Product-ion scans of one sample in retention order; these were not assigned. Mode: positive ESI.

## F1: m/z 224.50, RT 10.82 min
mz_array: [203.063, 149.024, 205.160, 125.014, 159.067, 69.068, 207.167, 220.185, 181.084, 195.110, 217.111, 147.081, 91.053, 177.054, 204.063, 93.067, 117.063, 73.064, 165.053, 57.069, 177.129, 129.068]
intensity_array: [999, 583, 445, 418, 205, 193, 133, 131, 130, 129, 126, 118, 116, 114, 112, 110, 110, 106, 104, 102, 102, 100]

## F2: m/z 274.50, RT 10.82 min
mz_array: [205.071, 149.023, 136.075, 206.073, 220.058, 150.026, 137.077, 107.072, 122.058, 207.076, 121.028, 185.066, 254.172, 190.048, 241.145]
intensity_array: [999, 951, 710, 178, 165, 141, 122, 117, 78, 47, 44, 43, 41, 36, 31]

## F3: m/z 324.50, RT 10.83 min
mz_array: [305.071, 287.056, 315.131, 243.056, 215.120, 310.202, 241.052, 307.068, 300.217, 301.126, 289.054, 288.063, 255.112, 316.138, 112.897, 232.050, 309.143, 301.226, 216.058, 201.045, 283.104, 180.090]
intensity_array: [999, 669, 570, 516, 499, 451, 421, 409, 386, 360, 307, 302, 225, 225, 223, 220, 202, 177, 177, 175, 172, 170]

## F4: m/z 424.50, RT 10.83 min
mz_array: [417.149, 409.184, 149.022, 385.172, 403.185, 421.154, 410.130, 410.179, 185.117, 221.087, 222.085, 419.158, 411.194, 341.026, 133.090, 251.126, 417.220, 408.146, 337.244, 298.082, 227.217, 414.300]
intensity_array: [999, 824, 609, 578, 552, 501, 494, 472, 470, 470, 468, 457, 455, 432, 423, 417, 415, 409, 408, 384, 383, 373]

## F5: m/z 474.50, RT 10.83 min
mz_array: [445.125, 341.018, 429.091, 460.254, 342.019, 221.086, 446.122, 430.090, 467.201, 449.108, 459.174, 463.148, 431.091, 147.067, 447.129, 453.206, 207.033, 457.290, 229.087, 463.229, 281.054, 458.222]
intensity_array: [999, 952, 547, 444, 320, 301, 301, 281, 229, 220, 211, 201, 195, 189, 186, 182, 180, 177, 173, 173, 161, 154]

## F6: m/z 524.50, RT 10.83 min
mz_array: [281.052, 282.053, 519.141, 521.229, 147.066, 503.108, 221.084, 503.180, 415.038, 504.106, 520.154, 504.327, 283.048, 503.324, 326.970, 341.023, 369.124, 299.063, 521.151, 350.187, 511.243, 520.341]
intensity_array: [999, 402, 299, 263, 216, 214, 208, 195, 185, 182, 175, 172, 164, 153, 150, 138, 120, 118, 115, 113, 105, 101]

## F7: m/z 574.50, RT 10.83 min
mz_array: [343.163, 564.348, 559.467, 566.278, 344.167, 569.366, 569.298, 563.248, 467.235, 559.236, 557.311, 557.450, 133.082, 560.852, 552.353, 177.108, 561.479, 568.263, 221.083, 469.281, 565.174, 544.282]
intensity_array: [999, 312, 241, 241, 225, 192, 154, 153, 151, 140, 133, 127, 124, 115, 113, 103, 102, 102, 100, 98, 96, 94]

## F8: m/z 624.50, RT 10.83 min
mz_array: [610.182, 355.069, 611.178, 612.177, 619.498, 617.470, 613.314, 356.075, 615.309, 606.336, 615.449, 614.418, 221.083, 281.047, 401.306, 612.357, 357.070, 613.422, 617.268, 266.998, 618.469, 415.037]
intensity_array: [999, 578, 466, 410, 239, 225, 210, 174, 156, 144, 143, 128, 126, 126, 126, 121, 116, 115, 102, 101, 98, 97]

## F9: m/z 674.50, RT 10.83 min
mz_array: [669.322, 653.337, 657.237, 666.317, 663.300, 664.306, 656.315, 655.285, 671.261, 671.362, 662.401, 670.322, 429.168, 652.407, 663.410, 429.084, 654.360, 299.140, 659.273, 341.016, 655.372, 659.391]
intensity_array: [999, 543, 469, 280, 260, 255, 245, 233, 216, 204, 204, 198, 189, 189, 184, 179, 158, 154, 152, 146, 145, 139]

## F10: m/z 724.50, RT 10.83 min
mz_array: [713.374, 721.329, 719.289, 722.429, 718.249, 715.343, 703.320, 627.144, 691.410, 625.131, 708.451, 711.318, 177.097, 710.293, 701.269, 707.313, 714.339, 716.412, 702.375, 645.332, 706.308, 714.284]
intensity_array: [999, 667, 533, 500, 486, 426, 409, 358, 346, 329, 309, 308, 301, 294, 293, 291, 280, 280, 277, 265, 264, 263]

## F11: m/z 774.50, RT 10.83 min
mz_array: [761.391, 758.224, 759.241, 767.416, 769.370, 761.228, 757.326, 765.349, 766.507, 757.393, 760.235, 766.357, 756.461, 752.264, 755.300, 764.119, 752.824, 765.449, 772.375, 755.377, 772.421, 756.375]
intensity_array: [999, 942, 870, 670, 558, 537, 462, 427, 406, 388, 371, 369, 333, 332, 330, 296, 294, 280, 261, 257, 243, 240]

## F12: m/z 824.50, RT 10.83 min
mz_array: [817.433, 801.401, 803.357, 805.487, 818.425, 802.444, 806.428, 815.274, 804.473, 807.343, 808.460, 822.500, 812.504, 820.716, 813.347, 819.637, 813.458, 811.269, 805.413, 813.990, 809.508, 811.379]
intensity_array: [999, 989, 866, 762, 692, 637, 635, 615, 559, 537, 485, 462, 460, 460, 458, 409, 407, 407, 405, 385, 384, 382]

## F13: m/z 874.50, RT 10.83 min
mz_array: [861.448, 862.470, 858.541, 857.287, 857.540, 870.438, 871.320, 860.343, 867.492, 871.464, 868.521, 864.342, 858.382, 855.414, 860.533, 865.495, 854.467, 859.446, 859.288, 856.680, 865.394, 855.293]
intensity_array: [999, 797, 589, 587, 536, 502, 480, 443, 407, 407, 406, 405, 404, 389, 351, 335, 331, 330, 330, 330, 315, 295]

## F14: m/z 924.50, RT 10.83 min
mz_array: [905.463, 906.467, 907.466, 922.498, 901.390, 919.438, 921.965, 907.338, 910.233, 919.482, 920.477, 902.384, 914.556, 921.529, 921.300, 918.404, 913.344, 911.546, 920.177, 905.353, 776.338, 902.564]
intensity_array: [999, 488, 313, 301, 239, 225, 217, 214, 207, 200, 199, 197, 191, 184, 182, 182, 175, 166, 165, 165, 161, 156]

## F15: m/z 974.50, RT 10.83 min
mz_array: [972.606, 965.537, 951.452, 963.473, 951.530, 966.487, 964.437, 950.509, 955.330, 961.527, 964.121, 953.359, 967.943, 965.319, 954.210, 954.771, 969.014, 963.134, 957.458, 958.432, 971.406, 960.582]
intensity_array: [999, 782, 626, 527, 522, 498, 435, 432, 405, 375, 361, 359, 359, 359, 327, 297, 272, 271, 270, 268, 256, 255]

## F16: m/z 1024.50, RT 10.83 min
mz_array: [1009.577, 1016.625, 1022.373, 1020.129, 1017.629, 994.208, 1013.142, 1019.552, 1022.970, 1020.362, 1010.543, 1006.032, 1015.637, 1019.138, 997.826, 992.635, 1000.369, 1001.542, 1019.385, 1019.893, 1016.402, 1014.926]
intensity_array: [999, 899, 743, 697, 663, 659, 616, 613, 591, 589, 587, 584, 563, 561, 535, 532, 510, 506, 491, 488, 488, 487]

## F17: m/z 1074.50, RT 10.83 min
mz_array: [1053.583, 1050.822, 1054.599, 1068.423, 1066.788, 1070.591, 1051.524, 1062.958, 1066.520, 1062.645, 1062.888, 1055.486, 1061.512, 1060.669, 1072.156, 1067.202, 1061.079, 1066.244, 1065.514, 1065.616, 1056.396, 1071.554]
intensity_array: [999, 532, 506, 480, 421, 407, 403, 377, 348, 347, 333, 332, 332, 319, 319, 317, 316, 305, 290, 262, 260, 260]

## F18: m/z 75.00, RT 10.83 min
mz_array: [59.050, 61.035, 60.081, 53.003, 70.065, 69.045, 55.055, 72.081, 57.074, 53.038, 51.019, 67.055]
intensity_array: [999, 171, 147, 124, 76, 55, 53, 48, 44, 34, 34, 31]

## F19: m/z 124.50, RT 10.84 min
mz_array: [118.085, 59.048, 58.065, 65.039, 73.064, 79.053, 121.031, 91.054, 93.063, 67.054, 122.094, 107.073, 60.079, 121.089, 72.080, 81.069, 77.038, 70.064, 84.081, 92.054, 115.053, 59.071]
intensity_array: [999, 626, 625, 622, 379, 377, 264, 263, 231, 226, 223, 210, 200, 192, 188, 174, 170, 162, 160, 160, 159, 157]

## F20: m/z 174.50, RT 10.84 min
mz_array: [149.025, 162.113, 120.082, 163.039, 73.065, 171.147, 161.102, 157.089, 170.096, 59.050, 163.119, 117.070, 131.080, 155.107, 93.071, 133.102, 89.059, 130.074, 143.121, 141.960, 135.046, 165.063]
intensity_array: [999, 794, 522, 498, 474, 469, 455, 369, 356, 311, 309, 286, 277, 272, 271, 270, 258, 257, 251, 242, 235, 229]

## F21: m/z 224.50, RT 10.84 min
mz_array: [203.062, 149.025, 125.015, 205.158, 220.186, 165.056, 91.054, 159.065, 207.154, 209.039, 204.071, 219.175, 181.087, 203.140, 177.054, 119.085, 211.089, 219.059, 111.117, 187.110, 209.141, 129.069]
intensity_array: [999, 472, 430, 415, 274, 133, 130, 123, 122, 107, 104, 97, 97, 96, 91, 88, 87, 85, 83, 79, 78, 78]

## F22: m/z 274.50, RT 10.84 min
mz_array: [205.071, 149.023, 136.076, 206.074, 220.058, 137.079, 150.026, 107.072, 122.058, 254.173, 190.047, 270.280, 121.029, 185.065, 255.177]
intensity_array: [999, 974, 700, 197, 151, 123, 117, 99, 67, 58, 55, 52, 47, 42, 34]

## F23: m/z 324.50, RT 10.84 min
mz_array: [215.118, 305.068, 287.056, 315.136, 310.201, 307.066, 241.054, 243.064, 301.120, 232.050, 289.063, 306.071, 216.061, 216.119, 311.201, 255.113, 288.068, 317.118, 300.214, 213.108, 208.099, 316.135]
intensity_array: [999, 811, 610, 509, 482, 463, 433, 309, 305, 270, 267, 248, 240, 232, 228, 227, 220, 208, 202, 178, 175, 149]

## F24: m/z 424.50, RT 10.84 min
mz_array: [417.158, 221.085, 409.173, 295.106, 223.076, 415.268, 215.126, 419.315, 418.161, 413.261, 399.263, 401.179, 207.033, 409.232, 185.119, 296.097, 149.026, 421.177, 403.166, 414.259, 401.199, 371.243]
intensity_array: [999, 728, 698, 620, 561, 523, 506, 491, 459, 453, 449, 434, 414, 405, 405, 384, 383, 378, 370, 341, 337, 337]

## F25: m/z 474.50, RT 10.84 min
mz_array: [341.019, 445.124, 429.090, 446.121, 430.094, 447.122, 369.125, 462.155, 295.105, 221.088, 342.017, 459.169, 147.067, 431.086, 314.178, 343.015, 456.144, 466.309, 370.125, 281.054, 459.272, 207.033]
intensity_array: [999, 926, 742, 652, 473, 340, 314, 288, 276, 275, 255, 212, 208, 195, 190, 189, 177, 168, 165, 158, 155, 155]

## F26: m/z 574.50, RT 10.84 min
mz_array: [343.163, 552.240, 344.166, 559.472, 560.328, 561.488, 567.231, 557.454, 560.479, 564.348, 563.263, 551.249, 503.184, 553.210, 369.121, 345.173, 571.310, 566.245, 560.864, 559.338, 543.482, 133.087]
intensity_array: [999, 414, 411, 408, 357, 349, 332, 321, 251, 245, 236, 216, 213, 206, 182, 178, 175, 174, 173, 173, 162, 161]

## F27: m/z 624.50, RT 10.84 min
mz_array: [610.181, 355.071, 611.187, 612.181, 356.073, 613.192, 401.305, 609.422, 281.055, 357.070, 611.305, 221.085, 609.273, 615.329, 619.488, 617.481, 613.330, 615.458, 414.303, 607.431, 419.316, 371.114]
intensity_array: [999, 794, 498, 419, 263, 209, 196, 169, 161, 159, 153, 153, 145, 141, 141, 132, 128, 124, 119, 114, 113, 112]

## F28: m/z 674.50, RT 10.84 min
mz_array: [653.316, 669.312, 657.232, 659.390, 429.092, 671.336, 663.414, 664.309, 654.360, 655.264, 665.316, 655.316, 464.279, 431.087, 670.320, 662.400, 341.025, 667.327, 657.360, 652.400, 430.090, 429.163]
intensity_array: [999, 995, 851, 697, 601, 520, 487, 485, 482, 468, 457, 440, 431, 369, 366, 365, 361, 350, 349, 346, 342, 331]

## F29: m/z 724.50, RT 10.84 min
mz_array: [719.262, 701.372, 713.374, 713.318, 711.325, 703.390, 703.342, 699.769, 708.449, 707.313, 707.439, 705.414, 705.307, 717.394, 177.094, 699.275, 714.382, 709.356, 720.333, 716.374, 715.355, 715.276]
intensity_array: [999, 734, 529, 506, 504, 501, 465, 464, 426, 425, 409, 407, 369, 352, 351, 349, 349, 348, 333, 331, 313, 311]

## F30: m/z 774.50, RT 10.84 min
mz_array: [759.236, 762.415, 758.219, 760.226, 766.368, 754.372, 751.390, 770.388, 769.350, 759.335, 753.318, 761.231, 764.139, 757.324, 281.048, 771.316, 767.328, 767.471, 753.458, 761.375, 752.450, 757.406]
intensity_array: [999, 846, 801, 585, 545, 539, 514, 436, 435, 432, 390, 347, 345, 345, 330, 327, 306, 303, 302, 302, 301, 301]

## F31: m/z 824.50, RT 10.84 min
mz_array: [801.397, 809.399, 813.354, 818.455, 810.507, 815.359, 807.376, 810.422, 809.313, 819.444, 803.316, 805.365, 813.488, 812.486, 427.242, 817.414, 804.380, 809.849, 789.349, 355.076, 820.208, 816.403]
intensity_array: [999, 956, 914, 912, 791, 672, 622, 619, 528, 526, 521, 501, 483, 429, 417, 385, 380, 380, 376, 364, 362, 361]

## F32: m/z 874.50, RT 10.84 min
mz_array: [862.494, 863.446, 861.443, 851.944, 853.395, 863.881, 866.411, 860.348, 869.657, 851.386, 869.524, 871.420, 857.417, 853.092, 869.351, 861.516, 854.404, 859.515, 868.498, 852.420, 863.740, 860.927]
intensity_array: [999, 964, 907, 749, 736, 638, 625, 545, 512, 505, 495, 492, 489, 485, 474, 472, 451, 433, 396, 394, 377, 376]

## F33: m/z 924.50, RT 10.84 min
mz_array: [909.563, 907.370, 905.495, 905.157, 902.199, 921.479, 918.575, 908.269, 919.476, 914.527, 909.087, 904.374, 918.486, 912.556, 907.486, 908.497, 906.470, 919.091, 907.244, 915.447, 907.557, 917.426]
intensity_array: [999, 921, 890, 889, 855, 825, 787, 782, 753, 753, 709, 673, 647, 644, 643, 643, 637, 570, 569, 569, 567, 539]

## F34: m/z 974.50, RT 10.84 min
mz_array: [972.594, 965.543, 967.506, 958.563, 961.387, 950.512, 960.595, 956.384, 968.381, 957.800, 971.813, 965.034, 963.474, 957.597, 964.483, 959.498, 962.419, 965.785, 951.977, 951.498, 971.372, 966.536]
intensity_array: [999, 611, 529, 447, 421, 395, 394, 393, 384, 382, 371, 358, 357, 355, 345, 344, 343, 319, 317, 303, 290, 290]

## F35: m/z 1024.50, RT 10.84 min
mz_array: [1021.551, 1009.565, 1010.577, 1008.519, 1011.561, 1022.601, 1016.627, 1020.539, 1020.670, 1002.590, 1013.947, 1008.304, 1022.922, 1019.963, 1011.370, 1003.494, 1014.796, 1011.627, 1017.622, 1016.230, 1008.035, 994.442]
intensity_array: [999, 994, 872, 814, 783, 750, 588, 535, 501, 443, 428, 423, 410, 391, 353, 352, 337, 320, 320, 318, 317, 315]

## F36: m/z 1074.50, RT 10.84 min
mz_array: [1053.581, 1054.582, 1057.764, 1055.556, 1062.882, 1066.506, 1070.781, 1063.340, 1059.793, 1070.638, 1072.519, 1066.605, 1059.632, 1072.936, 1069.965, 1055.145, 1050.600, 1068.200, 1066.407, 1064.871, 1065.768, 1062.706]
intensity_array: [999, 440, 350, 294, 275, 265, 256, 255, 253, 247, 246, 237, 235, 226, 226, 215, 213, 195, 187, 187, 186, 176]

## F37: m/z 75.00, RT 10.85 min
mz_array: [59.051, 60.056, 61.036, 53.002, 69.044, 58.028, 60.081, 50.015, 51.021, 55.055, 53.036, 72.080]
intensity_array: [999, 176, 163, 130, 130, 85, 81, 73, 53, 50, 49, 38]

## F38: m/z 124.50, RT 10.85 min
mz_array: [118.085, 58.064, 59.048, 121.029, 65.037, 72.078, 73.063, 91.051, 117.069, 109.010, 122.095, 93.056, 70.064, 114.090, 79.055, 103.058, 67.051, 84.086, 55.053, 111.080, 56.047, 59.071]
intensity_array: [999, 601, 419, 307, 306, 253, 206, 199, 190, 178, 175, 171, 170, 169, 169, 154, 140, 139, 127, 119, 114, 112]

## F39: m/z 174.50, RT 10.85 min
mz_array: [149.026, 162.114, 135.046, 73.066, 84.959, 159.110, 171.100, 135.107, 117.062, 120.079, 163.041, 169.117, 157.085, 115.053, 91.055, 69.071, 151.108, 163.124, 95.049, 153.089, 105.070, 119.086]
intensity_array: [999, 858, 728, 594, 543, 514, 503, 503, 493, 463, 431, 423, 419, 401, 380, 361, 354, 354, 353, 326, 320, 314]

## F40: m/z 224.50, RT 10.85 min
mz_array: [203.063, 205.158, 125.015, 149.023, 220.185, 177.055, 159.065, 219.177, 93.070, 204.067, 81.070, 55.055, 185.118, 217.109, 129.070, 179.102, 188.072, 111.117, 161.091, 73.065, 206.165, 191.095]
intensity_array: [999, 649, 446, 408, 216, 174, 155, 139, 129, 120, 119, 115, 110, 103, 102, 101, 100, 98, 96, 92, 90, 89]

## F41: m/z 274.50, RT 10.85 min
mz_array: [149.023, 205.071, 136.076, 206.074, 137.079, 107.074, 220.058, 150.027, 122.060, 121.027, 190.047, 201.049]
intensity_array: [999, 926, 701, 135, 127, 92, 89, 88, 83, 42, 42, 35]

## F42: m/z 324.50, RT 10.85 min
mz_array: [215.119, 305.067, 287.058, 315.135, 301.151, 269.132, 307.069, 243.069, 310.197, 289.057, 232.050, 216.120, 209.105, 300.219, 283.104, 306.069, 288.064, 241.049, 187.126, 317.118, 242.058, 308.069]
intensity_array: [999, 561, 286, 259, 240, 201, 191, 189, 169, 167, 156, 155, 125, 110, 110, 106, 105, 99, 91, 88, 82, 81]

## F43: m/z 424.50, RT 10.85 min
mz_array: [417.156, 293.197, 185.115, 401.198, 207.032, 149.023, 341.026, 418.156, 133.086, 410.245, 416.250, 415.246, 221.083, 216.124, 409.192, 370.134, 421.221, 415.145, 415.170, 401.314, 297.094, 191.100]
intensity_array: [999, 798, 759, 723, 691, 633, 597, 560, 519, 513, 477, 475, 451, 432, 415, 411, 400, 398, 398, 392, 389, 376]

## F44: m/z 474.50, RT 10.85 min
mz_array: [445.120, 341.019, 429.086, 369.119, 343.016, 430.094, 342.018, 147.065, 446.119, 207.032, 221.084, 295.098, 453.189, 459.183, 447.121, 304.263, 370.128, 451.205, 461.251, 460.257, 455.202, 452.200]
intensity_array: [999, 933, 832, 431, 391, 369, 358, 301, 296, 278, 272, 258, 248, 239, 236, 212, 210, 194, 190, 190, 189, 188]

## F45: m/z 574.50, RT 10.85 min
mz_array: [343.166, 559.475, 561.480, 553.239, 569.285, 560.481, 344.172, 564.353, 567.320, 555.242, 570.272, 557.450, 467.241, 571.287, 563.463, 565.252, 551.476, 559.304, 557.360, 561.344, 569.394, 563.287]
intensity_array: [999, 645, 409, 272, 270, 252, 251, 225, 202, 179, 169, 168, 153, 152, 152, 146, 143, 140, 139, 135, 130, 129]

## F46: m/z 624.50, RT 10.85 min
mz_array: [610.183, 611.182, 355.074, 612.189, 617.469, 613.320, 615.454, 619.502, 357.068, 609.282, 613.193, 221.090, 604.355, 608.321, 613.438, 601.251, 620.394, 606.258, 356.073, 620.486, 609.360, 281.055]
intensity_array: [999, 701, 670, 510, 424, 324, 279, 265, 254, 254, 228, 224, 211, 207, 184, 182, 170, 167, 164, 155, 154, 152]

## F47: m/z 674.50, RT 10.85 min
mz_array: [653.330, 429.088, 657.238, 654.333, 669.321, 671.318, 655.287, 652.405, 651.263, 355.066, 665.296, 664.315, 657.341, 429.160, 341.020, 667.259, 547.336, 653.250, 661.237, 431.094, 658.267, 663.427]
intensity_array: [999, 987, 860, 842, 729, 607, 586, 583, 579, 543, 535, 518, 516, 472, 447, 399, 377, 377, 377, 362, 310, 309]

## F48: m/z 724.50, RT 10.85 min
mz_array: [720.403, 706.393, 719.249, 703.349, 699.783, 701.363, 721.339, 717.406, 608.131, 609.135, 705.252, 716.396, 714.340, 698.779, 719.329, 707.151, 713.310, 708.273, 699.282, 707.340, 715.291, 717.341]
intensity_array: [999, 939, 926, 865, 788, 764, 720, 714, 568, 566, 534, 512, 511, 504, 463, 460, 459, 456, 432, 432, 409, 408]

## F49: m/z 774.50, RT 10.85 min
mz_array: [758.215, 761.400, 759.216, 754.417, 760.231, 757.360, 767.358, 753.355, 755.342, 752.317, 752.247, 759.372, 758.379, 764.490, 281.057, 761.451, 763.295, 769.352, 765.459, 765.386, 772.467, 756.392]
intensity_array: [999, 719, 699, 661, 631, 611, 582, 574, 543, 489, 434, 420, 417, 368, 339, 316, 298, 283, 282, 281, 280, 278]

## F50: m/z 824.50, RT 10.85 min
mz_array: [817.414, 815.449, 809.388, 822.487, 805.332, 801.370, 814.435, 816.484, 813.322, 803.359, 816.309, 802.452, 802.296, 811.335, 800.878, 810.289, 802.391, 813.430, 809.844, 797.959]
intensity_array: [999, 922, 839, 839, 830, 729, 626, 522, 498, 497, 472, 470, 470, 469, 465, 421, 418, 417, 416, 413]

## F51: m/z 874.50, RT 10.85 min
mz_array: [863.504, 861.448, 856.547, 865.401, 869.402, 859.356, 862.923, 858.364, 867.512, 871.303, 863.948, 850.475, 862.432, 868.512, 868.865, 852.442, 863.763, 860.547, 871.447, 869.502, 860.328, 872.207]
intensity_array: [999, 998, 698, 647, 646, 565, 543, 512, 488, 488, 483, 481, 459, 432, 431, 427, 406, 405, 378, 377, 375, 326]

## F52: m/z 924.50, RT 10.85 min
mz_array: [905.473, 906.508, 904.351, 921.476, 919.439, 901.592, 900.563, 915.231, 901.400, 902.913, 904.532, 903.347, 912.560, 915.430, 908.357, 922.421, 908.523, 920.966, 902.130, 907.476, 917.474, 913.556]
intensity_array: [999, 670, 557, 387, 373, 368, 352, 330, 313, 300, 299, 298, 260, 248, 247, 247, 245, 234, 231, 219, 219, 218]

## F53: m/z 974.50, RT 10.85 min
mz_array: [972.588, 962.451, 957.376, 965.536, 952.196, 954.594, 968.525, 960.563, 966.528, 955.586, 960.840, 957.717, 974.498, 963.484, 951.505, 970.547, 961.411, 964.356, 938.190, 949.401, 939.025, 964.596]
intensity_array: [999, 793, 619, 513, 495, 494, 476, 474, 460, 457, 441, 422, 368, 367, 347, 330, 312, 292, 288, 273, 272, 257]

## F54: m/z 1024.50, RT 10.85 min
mz_array: [1016.630, 1010.566, 1005.533, 1021.592, 1017.626, 1022.636, 1020.388, 1018.403, 1003.586, 1016.105, 1013.405, 1016.800, 1011.482, 1002.337, 1017.509, 1007.540, 1004.196, 985.113, 1014.610, 1013.158, 1020.534, 1020.645]
intensity_array: [999, 732, 668, 613, 552, 509, 450, 446, 387, 368, 367, 365, 364, 344, 324, 323, 322, 319, 304, 285, 284, 284]

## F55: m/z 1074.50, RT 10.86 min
mz_array: [1053.580, 1054.605, 1060.658, 1066.531, 1066.706, 1062.633, 1062.875, 1070.242, 1057.321, 1071.052, 1063.156, 1067.553, 1066.197, 1062.355, 1061.267, 1066.884, 1062.793, 1055.644, 1061.651, 1062.949, 1051.543, 1065.535]
intensity_array: [999, 772, 726, 653, 635, 545, 516, 458, 450, 380, 378, 363, 362, 332, 331, 319, 318, 318, 303, 302, 301, 272]

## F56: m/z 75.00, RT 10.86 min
mz_array: [59.048, 69.044, 53.001, 61.035, 60.052, 70.064, 58.873, 73.067, 60.080, 56.048, 65.036, 63.999, 53.039]
intensity_array: [999, 196, 188, 124, 95, 78, 56, 55, 44, 42, 35, 34, 31]

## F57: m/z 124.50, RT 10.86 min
mz_array: [118.087, 59.049, 58.066, 122.098, 108.082, 65.040, 73.066, 109.012, 91.056, 70.067, 121.035, 121.086, 77.039, 59.072, 107.073, 55.054, 67.054, 103.054, 116.073, 84.084, 79.052, 106.065]
intensity_array: [999, 726, 568, 459, 432, 431, 325, 322, 285, 235, 229, 209, 175, 168, 149, 148, 148, 128, 127, 124, 120, 111]

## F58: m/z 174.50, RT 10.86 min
mz_array: [149.023, 163.040, 163.071, 162.112, 135.045, 130.065, 170.096, 146.073, 161.088, 73.065, 172.098, 115.054, 89.061, 171.105, 109.101, 157.092, 133.102, 65.038, 156.082, 55.053, 131.086, 171.146]
intensity_array: [999, 945, 885, 803, 735, 697, 683, 669, 585, 555, 544, 496, 494, 485, 482, 482, 479, 472, 461, 458, 439, 423]

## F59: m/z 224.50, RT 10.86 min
mz_array: [203.063, 149.023, 205.157, 125.014, 204.065, 220.180, 159.067, 129.070, 221.157, 217.100, 165.057, 111.113, 133.101, 177.056, 135.114, 145.101, 206.164, 171.102, 69.069, 150.027, 185.121, 166.061]
intensity_array: [999, 635, 623, 413, 190, 190, 175, 148, 130, 126, 124, 110, 108, 107, 107, 103, 101, 100, 98, 97, 96, 93]

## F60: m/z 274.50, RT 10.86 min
mz_array: [205.070, 149.022, 136.075, 206.071, 107.073, 122.061, 137.077, 150.026, 220.055, 121.028, 190.047, 108.080, 185.065, 259.097, 185.124]
intensity_array: [999, 969, 700, 136, 118, 116, 115, 96, 91, 58, 41, 36, 32, 32, 31]

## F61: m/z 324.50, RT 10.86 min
mz_array: [215.119, 305.072, 315.134, 287.059, 216.121, 232.053, 243.065, 301.158, 310.199, 269.130, 289.061, 301.116, 241.053, 307.066, 306.067, 283.111, 302.147, 112.896, 316.138, 311.207, 174.094, 233.051]
intensity_array: [999, 295, 288, 220, 151, 111, 105, 101, 98, 96, 92, 90, 89, 88, 87, 84, 74, 73, 71, 70, 70, 70]

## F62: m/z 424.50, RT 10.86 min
mz_array: [295.099, 421.191, 419.187, 401.179, 416.259, 417.148, 411.244, 215.126, 409.248, 413.254, 149.022, 414.268, 221.085, 133.084, 229.142, 341.025, 185.116, 403.159, 415.263, 410.152, 407.211, 401.279]
intensity_array: [999, 925, 898, 882, 862, 840, 832, 811, 800, 780, 761, 688, 674, 654, 597, 576, 559, 539, 517, 515, 512, 508]

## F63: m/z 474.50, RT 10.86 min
mz_array: [341.020, 429.090, 445.118, 430.090, 342.015, 447.119, 446.118, 295.105, 369.127, 459.185, 457.273, 461.239, 463.152, 207.031, 147.064, 462.144, 460.233, 451.199, 221.081, 297.082, 435.233, 133.084]
intensity_array: [999, 860, 794, 623, 536, 419, 418, 306, 263, 221, 208, 191, 186, 185, 183, 180, 173, 172, 166, 163, 157, 145]

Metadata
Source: Homo sapiens
Mass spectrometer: TripleTOF 5600+
Study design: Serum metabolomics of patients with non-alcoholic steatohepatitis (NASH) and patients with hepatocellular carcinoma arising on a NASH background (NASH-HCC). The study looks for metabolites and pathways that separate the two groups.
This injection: method: SWATH positive mode; clinical group: NASH with hepatocellular carcinoma; material: serum
Dataset: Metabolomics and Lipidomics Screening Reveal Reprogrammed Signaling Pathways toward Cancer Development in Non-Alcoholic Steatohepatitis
